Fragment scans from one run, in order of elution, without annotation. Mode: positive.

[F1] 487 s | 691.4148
MAJOR, > 25 %: [691.412]
MINOR, ≤ 25 %: [687.559; 591.519; 552.516; 551.507; 551.468; 549.498; 530.978; 523.466; 521.272; 449.265; 428.165; 424.890; 379.340; 344.186; 309.144; 305.193; 296.209; 293.216; 282.280; 262.832; 243.092; 239.133; 220.174; 183.133; 174.123; 173.072; 159.078]

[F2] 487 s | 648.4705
MAJOR, > 25 %: [590.403; 568.414; 396.277; 133.102; 99.079]
MINOR, ≤ 25 %: [646.432; 606.877; 592.402; 591.446; 590.346; 589.396; 570.407; 510.323; 488.356; 478.263; 456.294; 441.809; 434.308; 396.957; 396.152; 371.227; 363.249; 337.104; 289.197; 251.137; 184.890; 175.130; 115.073]

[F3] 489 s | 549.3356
MAJOR, > 25 %: [549.343; 437.220; 185.076]
MINOR, ≤ 25 %: [546.571; 546.399; 492.302; 490.315; 481.815; 440.247; 439.239; 380.311; 380.214; 379.206; 378.194; 376.207; 376.169; 375.675; 375.325; 298.349; 297.190; 291.090; 265.058; 189.118; 183.063; 168.078; 167.069; 155.069; 137.055]

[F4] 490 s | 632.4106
MAJOR, > 25 %: [632.412; 572.390]
MINOR, ≤ 25 %: [630.393; 573.392; 554.401; 520.275; 472.327; 458.281; 456.289; 435.256; 396.269; 386.185; 372.243; 358.187; 340.219; 309.139; 308.152; 291.132; 285.006; 269.098; 262.151; 251.117; 249.106; 245.132; 244.127; 234.144; 229.091; 219.778]

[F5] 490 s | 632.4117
MAJOR, > 25 %: [632.404; 630.397; 460.275; 308.151; 216.147]
MINOR, ≤ 25 %: [629.467; 577.384; 573.412; 572.387; 524.176; 520.311; 520.268; 464.265; 456.292; 404.197; 392.276; 361.228; 340.208; 293.169; 290.134; 269.100; 266.139; 228.006; 212.062; 210.095; 168.098; 167.090; 152.043]

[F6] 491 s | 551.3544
MAJOR, > 25 %: [551.359; 491.332; 185.080; 139.074]
MINOR, ≤ 25 %: [549.330; 548.461; 492.341; 439.247; 437.232; 380.977; 380.206; 379.210; 377.188; 376.183; 305.162; 281.082; 267.086; 245.941; 225.106; 216.140; 191.183; 191.079; 186.108; 186.081; 184.068; 183.069; 175.071; 167.071]

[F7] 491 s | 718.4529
MAJOR, > 25 %: [718.453]
MINOR, ≤ 25 %: [702.290; 679.012; 674.999; 658.420; 655.470; 650.464; 622.283; 603.527; 577.518; 575.506; 551.360; 546.302; 524.474; 523.467; 487.337; 352.165; 343.142; 342.172; 322.229; 294.136; 288.156; 285.815; 264.855; 216.923; 194.999; 176.987; 135.116]

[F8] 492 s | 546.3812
MAJOR, > 25 %: [546.373; 544.361; 543.425]
MINOR, ≤ 25 %: [544.413; 489.314; 440.116; 437.205; 434.239; 432.233; 420.899; 391.830; 389.249; 305.175; 301.947; 282.810; 274.138; 269.096; 233.120; 231.067; 227.094; 205.046; 203.965; 185.114; 185.081; 183.059; 158.064; 155.084; 135.081]

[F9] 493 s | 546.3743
MAJOR, > 25 %: [546.376]
MINOR, ≤ 25 %: [544.364; 544.320; 543.424; 490.316; 437.216; 435.255; 434.251; 432.232; 377.208; 362.179; 360.166; 291.123; 288.127; 284.808; 258.123; 225.082; 209.076; 206.041; 201.070; 185.077; 184.887; 184.066; 183.069; 153.053; 139.031; 138.039; 121.065]

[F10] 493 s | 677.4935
MAJOR, > 25 %: [674.466; 618.407; 591.436; 588.429; 549.377; 537.436; 535.484; 524.464; 523.476; 479.361; 476.273; 471.089; 423.181; 421.036; 406.178; 349.248; 346.159; 319.165; 313.140; 299.250; 284.810; 265.141; 225.221; 211.097; 171.063; 159.131; 115.071; 101.072]

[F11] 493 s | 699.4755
MAJOR, > 25 %: [699.479]
MINOR, ≤ 25 %: [697.411; 671.345; 639.436; 621.400; 611.863; 603.535; 576.585; 573.404; 564.383; 556.110; 547.367; 546.424; 525.481; 524.470; 472.287; 463.291; 439.024; 390.256; 389.209; 377.192; 363.206; 353.166; 316.148; 291.220; 286.027; 197.000; 175.128]

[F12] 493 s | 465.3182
MAJOR, > 25 %: [465.316; 141.052]
MINOR, ≤ 25 %: [463.344; 463.294; 447.245; 406.217; 390.198; 354.199; 353.192; 349.235; 297.835; 294.997; 293.175; 292.172; 250.009; 226.044; 181.041; 137.054]

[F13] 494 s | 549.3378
MAJOR, > 25 %: [549.343; 547.397; 546.379; 183.066; 165.055]
MINOR, ≤ 25 %: [547.366; 533.495; 489.315; 472.261; 440.255; 439.235; 438.211; 437.205; 433.231; 378.195; 377.196; 361.320; 325.086; 305.163; 266.141; 265.063; 250.955; 236.178; 207.059; 201.078; 166.058; 153.108; 137.060]

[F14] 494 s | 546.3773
MAJOR, > 25 %: [546.381; 434.252]
MINOR, ≤ 25 %: [544.425; 544.354; 543.434; 500.294; 493.996; 490.318; 489.326; 473.223; 437.226; 432.241; 415.051; 378.182; 377.195; 360.731; 320.821; 284.819; 265.140; 209.080; 188.983; 183.065; 181.948; 168.997; 137.092; 137.056; 125.062; 121.064]

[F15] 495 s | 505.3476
MAJOR, > 25 %: [505.346; 503.333]
MINOR, ≤ 25 %: [502.384; 398.170; 394.232; 393.222; 391.218; 388.805; 340.801; 338.108; 337.223; 281.101; 251.036; 162.876; 123.115]

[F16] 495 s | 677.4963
MAJOR, > 25 %: [675.479; 674.463; 576.507; 523.486; 406.177; 291.208; 233.173; 230.114; 175.133; 157.124; 115.075]
MINOR, ≤ 25 %: [674.390; 562.385; 561.441; 445.247; 419.043; 372.224; 300.991; 294.317; 292.199; 263.233; 263.150; 234.172; 231.154; 217.177; 207.203; 184.889; 117.086]

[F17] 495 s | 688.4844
MAJOR, > 25 %: [563.384; 561.354; 505.345; 447.297; 389.248; 233.176; 175.133; 157.127; 157.109; 117.092]
MINOR, ≤ 25 %: [685.445; 677.473; 621.426; 605.402; 505.137; 503.312; 448.283; 425.311; 371.243; 331.212; 314.205; 274.170; 255.175; 197.107; 185.893; 159.140; 158.133; 115.076]

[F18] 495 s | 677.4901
MAJOR, > 25 %: [675.446; 674.458; 537.480; 233.170; 175.135; 157.121; 137.104; 108.083]
MINOR, ≤ 25 %: [674.530; 657.479; 618.400; 541.681; 518.849; 465.241; 443.045; 415.720; 414.237; 411.241; 374.226; 349.262; 310.157; 247.135; 236.128; 176.137; 162.900; 133.087; 118.091; 115.071]

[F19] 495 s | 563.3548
MAJOR, > 25 %: [563.353; 503.339; 199.091; 197.074]
MINOR, ≤ 25 %: [561.289; 506.375; 505.362; 449.083; 447.202; 443.306; 435.207; 393.225; 391.346; 391.207; 390.200; 374.974; 342.766; 332.195; 282.079; 277.109; 214.900; 205.190; 192.073; 183.052; 182.900; 181.128; 181.095; 177.127]

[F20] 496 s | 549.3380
MAJOR, > 25 %: [549.338; 547.371; 377.185; 183.064; 165.051]
MINOR, ≤ 25 %: [546.375; 507.368; 491.333; 489.314; 437.214; 379.231; 379.197; 339.114; 317.169; 311.301; 298.343; 295.191; 266.140; 249.127; 222.111; 206.120; 205.042; 185.075; 147.043; 141.053; 137.058; 133.101; 127.070]

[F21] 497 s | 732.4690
MAJOR, > 25 %: [732.467; 672.439; 306.168; 260.158]
MINOR, ≤ 25 %: [730.445; 700.504; 699.998; 673.457; 622.334; 620.329; 561.327; 537.502; 467.202; 388.248; 388.164; 387.264; 366.194; 354.244; 353.160; 337.278; 324.179; 307.163; 288.162; 265.256; 243.140; 242.149; 234.174; 194.991]

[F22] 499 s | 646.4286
MAJOR, > 25 %: [646.421; 644.407; 586.416]
MINOR, ≤ 25 %: [585.402; 584.395; 545.430; 534.306; 533.314; 532.276; 474.282; 472.287; 472.255; 423.174; 407.211; 391.300; 307.182; 302.147; 287.996; 280.151; 263.141; 262.141; 253.140; 234.147; 223.092; 192.067; 188.142; 162.902; 158.949]

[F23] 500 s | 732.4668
MAJOR, > 25 %: [732.467; 673.462; 672.436]
MINOR, ≤ 25 %: [730.444; 729.491; 674.748; 670.431; 665.466; 661.445; 559.345; 387.158; 365.292; 348.184; 333.237; 314.177; 302.140; 289.177; 261.177; 260.159; 249.106; 234.155; 232.169; 198.148; 195.008; 190.895; 187.070; 131.082; 107.046]

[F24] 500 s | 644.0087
MAJOR, > 25 %: [641.438; 640.902; 640.410; 584.388; 532.276; 477.322; 472.263; 281.173; 262.137; 260.124; 234.150]
MINOR, ≤ 25 %: [617.379; 586.385; 585.399; 577.421; 514.934; 446.741; 420.147; 358.173; 281.151; 254.142; 244.141; 233.117; 217.099; 206.129; 189.095; 171.016; 137.010]

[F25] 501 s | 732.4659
MAJOR, > 25 %: [732.470]
MINOR, ≤ 25 %: [730.457; 729.992; 729.502; 728.991; 672.445; 619.317; 565.484; 565.367; 561.336; 559.466; 493.250; 399.059; 345.213; 324.181; 307.237; 307.174; 306.158; 301.216; 288.152; 286.245; 279.148; 270.147; 243.134; 242.120; 200.164; 101.018; 95.077]

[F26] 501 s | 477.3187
MAJOR, > 25 %: [477.321; 365.187; 153.049]
MINOR, ≤ 25 %: [417.300; 367.216; 366.166; 366.014; 365.668; 363.215; 361.939; 274.145; 219.075; 197.140; 181.119; 148.040; 124.086]

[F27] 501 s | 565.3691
MAJOR, > 25 %: [565.361; 563.350; 197.080]
MINOR, ≤ 25 %: [452.230; 451.228; 327.346; 305.168; 299.159; 295.240; 282.277; 280.145; 262.138; 257.091; 234.138; 232.136; 216.139; 199.089; 198.080; 195.146; 188.103; 184.872; 181.086; 179.075; 171.106; 153.090; 137.091; 135.073; 95.047]

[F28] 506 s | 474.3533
MAJOR, > 25 %: [474.350; 362.227]
MINOR, ≤ 25 %: [471.370; 447.693; 443.801; 442.008; 415.268; 364.235; 363.229; 361.318; 360.208; 344.208; 281.042; 258.166; 255.117; 251.047; 250.108; 232.097; 232.071; 215.074; 197.063; 187.072; 163.071; 155.055; 141.089; 136.060]

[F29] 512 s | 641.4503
MAJOR, > 25 %: [477.319]
MINOR, ≤ 25 %: [638.483; 507.204; 478.337; 477.219; 475.007; 381.258; 363.272; 336.194; 317.189; 312.854; 305.168; 283.260; 277.207; 276.134; 271.173; 265.064; 252.140; 251.103; 228.193; 227.102; 222.160; 219.063; 205.163; 191.078; 171.061; 159.081; 143.081]

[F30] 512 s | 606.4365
MAJOR, > 25 %: [606.434; 434.286; 336.178; 322.164; 277.160; 276.157; 258.148; 235.134; 217.118]
MINOR, ≤ 25 %: [494.318; 450.314; 435.293; 365.194; 364.183; 337.179; 296.171; 294.170; 280.128; 264.118; 262.136; 259.157; 216.144; 190.121; 177.093; 161.132; 149.097; 114.087; 109.093]

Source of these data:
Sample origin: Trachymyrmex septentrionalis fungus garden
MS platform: maXis
Extract: DCM:MeOH 2:1
Method: C18 UHPLC, maXis Q-TOF ESI
Material: fungus garden
Dataset: 20180213 NSF FGA metadata MassIVE
